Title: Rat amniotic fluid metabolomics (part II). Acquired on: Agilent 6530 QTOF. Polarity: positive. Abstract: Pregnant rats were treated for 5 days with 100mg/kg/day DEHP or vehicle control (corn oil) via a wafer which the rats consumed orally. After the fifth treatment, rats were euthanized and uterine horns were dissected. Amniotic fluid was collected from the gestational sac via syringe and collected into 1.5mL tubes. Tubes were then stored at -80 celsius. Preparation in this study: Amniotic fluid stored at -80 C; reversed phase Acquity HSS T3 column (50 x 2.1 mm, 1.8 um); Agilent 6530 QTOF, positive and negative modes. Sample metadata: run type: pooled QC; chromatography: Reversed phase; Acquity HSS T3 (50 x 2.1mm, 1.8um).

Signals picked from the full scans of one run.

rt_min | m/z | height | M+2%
8.36 | 549.788 | 1.3e5 | -
8.40 | 176.071 | 3.7e4 | -
8.51 | 329.140 | 4.8e5 | 3
8.51 | 283.134 | 2.1e5 | -
8.51 | 311.129 | 2.0e5 | 4
8.51 | 285.149 | 1.2e5 | 3
8.51 | 712.264 | 9.6e4 | -
8.51 | 267.139 | 7.8e4 | 3
8.51 | 539.194 | 6.9e4 | -
8.51 | 239.144 | 3.2e4 | -
8.52 | 715.274 | 1.6e5 | 11
8.52 | 369.132 | 1.1e5 | 4
8.52 | 366.123 | 7.4e4 | -
8.52 | 343.155 | 3.8e4 | -
8.52 | 182.566 | 7.4e4 | 3
8.52 | 234.079 | 3.6e4 | -
8.58 | 318.053 | 8.2e4 | 7
8.58 | 492.280 | 4.1e4 | -
8.60 | 421.892 | 4.7e4 | -
8.75 | 437.237 | 4.2e4 | 4
8.83 | 531.757 | 4.7e4 | -
8.92 | 331.154 | 4.1e4 | 4
9.22 | 768.849 | 1.2e5 | -
9.22 | 525.550 | 4.0e4 | -
9.22 | 520.229 | 3.6e4 | -
9.33 | 475.272 | 1.0e5 | -
9.57 | 286.202 | 1.0e5 | 2
10.05 | 185.115 | 9.7e4 | 1
10.07 | 404.556 | 7.9e5 | -
10.07 | 606.331 | 5.2e5 | -
10.07 | 417.205 | 7.4e4 | -
10.07 | 398.553 | 3.8e4 | -
10.19 | 375.889 | 4.2e4 | -
10.23 | 229.141 | 7.3e4 | 2
10.23 | 452.738 | 4.9e4 | -
10.29 | 471.737 | 6.6e4 | -
10.37 | 229.142 | 6.8e4 | 1
10.64 | 233.079 | 5.1e4 | 3
11.13 | 481.267 | 6.4e4 | -
11.23 | 613.804 | 5.3e4 | -
